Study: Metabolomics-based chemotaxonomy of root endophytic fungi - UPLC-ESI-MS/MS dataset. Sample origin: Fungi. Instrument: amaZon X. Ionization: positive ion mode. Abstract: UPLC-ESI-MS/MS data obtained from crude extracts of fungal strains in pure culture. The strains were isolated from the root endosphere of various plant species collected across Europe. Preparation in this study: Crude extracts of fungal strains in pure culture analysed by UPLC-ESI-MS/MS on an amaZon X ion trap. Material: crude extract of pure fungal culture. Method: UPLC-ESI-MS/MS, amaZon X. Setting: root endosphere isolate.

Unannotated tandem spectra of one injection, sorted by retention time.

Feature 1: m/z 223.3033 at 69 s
117.0849 [20%], 122.0220 [33%], 149.1153 [18%], 151.1468 [27%], 158.9594 [18%], 163.0591 [19%], 166.0844 [41%], 177.0151 [23%], 178.0157 [40%], 179.0863 [50%], 181.0550 [66%], 184.0506 [21%], 186.0844 [32%], 192.9348 [25%], 194.0219 [27%], 203.0472 [100%], 203.8709 [26%], 204.2112 [26%]

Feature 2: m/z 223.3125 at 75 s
121.1156 [8%], 122.0533 [7%], 146.9938 [15%], 178.0623 [20%], 181.0132 [28%], 191.9829 [11%], 203.1438 [100%], 204.0333 [12%], 204.1964 [9%], 205.9591 [5%]

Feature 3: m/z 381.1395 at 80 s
147.1469 [9%], 218.9870 [16%], 249.1104 [20%], 253.2025 [18%], 267.0302 [26%], 268.0355 [13%], 291.0303 [16%], 295.1531 [20%], 319.0456 [13%], 337.1106 [22%], 338.1007 [13%], 350.9808 [22%], 353.0830 [100%], 354.1039 [20%], 361.1236 [13%], 362.1316 [13%], 363.0923 [19%], 363.2931 [13%]

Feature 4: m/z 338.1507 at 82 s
142.1628 [29%], 190.0455 [14%], 206.0434 [20%], 222.0331 [25%], 236.0239 [17%], 252.1297 [100%], 254.0703 [38%], 265.1887 [21%], 276.0208 [80%], 278.1235 [26%], 279.1702 [16%], 294.0883 [18%], 296.1028 [63%], 309.0395 [14%], 319.1269 [42%], 320.1510 [46%], 320.9900 [15%], 321.2779 [24%]

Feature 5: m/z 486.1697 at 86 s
287.9820 [17%], 323.9125 [14%], 338.9861 [15%], 340.0129 [20%], 341.9548 [100%], 342.9600 [19%], 367.9714 [61%], 369.0123 [12%], 382.0074 [13%], 385.9601 [14%], 397.9715 [10%], 432.0135 [8%], 443.9909 [21%], 448.9857 [8%], 449.6966 [10%], 449.9854 [58%], 451.0115 [13%], 467.9737 [22%]

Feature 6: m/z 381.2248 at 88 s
208.9666 [11%], 219.0544 [7%], 244.0219 [5%], 267.1127 [11%], 290.9915 [14%], 293.0390 [12%], 295.0228 [9%], 316.9466 [6%], 319.0821 [12%], 334.1595 [7%], 337.0755 [16%], 337.8375 [9%], 353.0627 [100%], 354.0920 [14%], 361.9515 [5%], 363.1240 [13%], 363.4323 [6%], 364.0878 [5%]

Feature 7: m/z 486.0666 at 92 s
287.9391 [15%], 338.9897 [21%], 339.9962 [11%], 341.9537 [100%], 342.9450 [13%], 355.9775 [10%], 367.8781 [48%], 368.9704 [18%], 380.0418 [9%], 381.7738 [13%], 398.0163 [29%], 432.0158 [10%], 443.9417 [28%], 449.9607 [53%], 451.0110 [11%], 467.0950 [14%], 468.0145 [24%], 469.0191 [12%]

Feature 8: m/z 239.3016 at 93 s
111.1099 [100%], 136.1459 [22%], 139.0529 [40%], 146.1469 [49%], 149.9586 [25%], 150.9908 [25%], 163.0254 [55%], 165.0220 [20%], 173.1099 [62%], 179.0163 [36%], 180.8969 [30%], 194.9205 [40%], 195.1628 [60%], 203.1782 [29%], 211.9587 [21%], 218.9935 [47%], 220.0477 [38%], 221.1517 [48%]

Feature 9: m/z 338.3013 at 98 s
142.1376 [72%], 149.0500 [19%], 221.9949 [35%], 250.0781 [22%], 252.0754 [93%], 254.0637 [45%], 255.1384 [27%], 275.8484 [23%], 276.1028 [34%], 278.1515 [74%], 279.0679 [40%], 294.0865 [78%], 296.0667 [83%], 318.8619 [39%], 319.1102 [23%], 320.0328 [100%], 321.0266 [52%], 321.3434 [34%]

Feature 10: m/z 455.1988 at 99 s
198.9202 [38%], 217.1157 [13%], 238.9960 [100%], 239.9622 [22%], 273.0482 [16%], 284.0532 [13%], 291.8656 [19%], 304.8653 [16%], 355.9280 [14%], 364.3034 [13%], 365.1409 [14%], 375.9102 [18%], 398.9019 [14%], 403.4282 [14%], 408.0297 [20%], 436.0481 [42%], 438.0779 [16%], 439.9904 [16%]

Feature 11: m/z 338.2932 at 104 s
159.0226 [31%], 175.0731 [34%], 252.2048 [51%], 262.1796 [39%], 265.1544 [64%], 265.3179 [50%], 267.0219 [31%], 273.0531 [39%], 276.0612 [100%], 278.0613 [35%], 280.0143 [32%], 281.0801 [50%], 292.1299 [39%], 310.9598 [41%], 318.8361 [41%], 319.1240 [43%], 320.0336 [73%], 321.2278 [98%]

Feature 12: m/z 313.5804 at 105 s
108.9728 [53%], 117.0737 [49%], 144.9989 [48%], 164.0530 [36%], 213.9458 [47%], 214.0903 [40%], 237.0798 [60%], 252.0464 [62%], 257.2424 [47%], 259.1477 [53%], 267.1766 [37%], 267.8967 [47%], 271.1407 [40%], 272.0110 [100%], 294.9036 [74%], 295.9593 [39%], 296.2152 [53%], 297.0381 [54%]
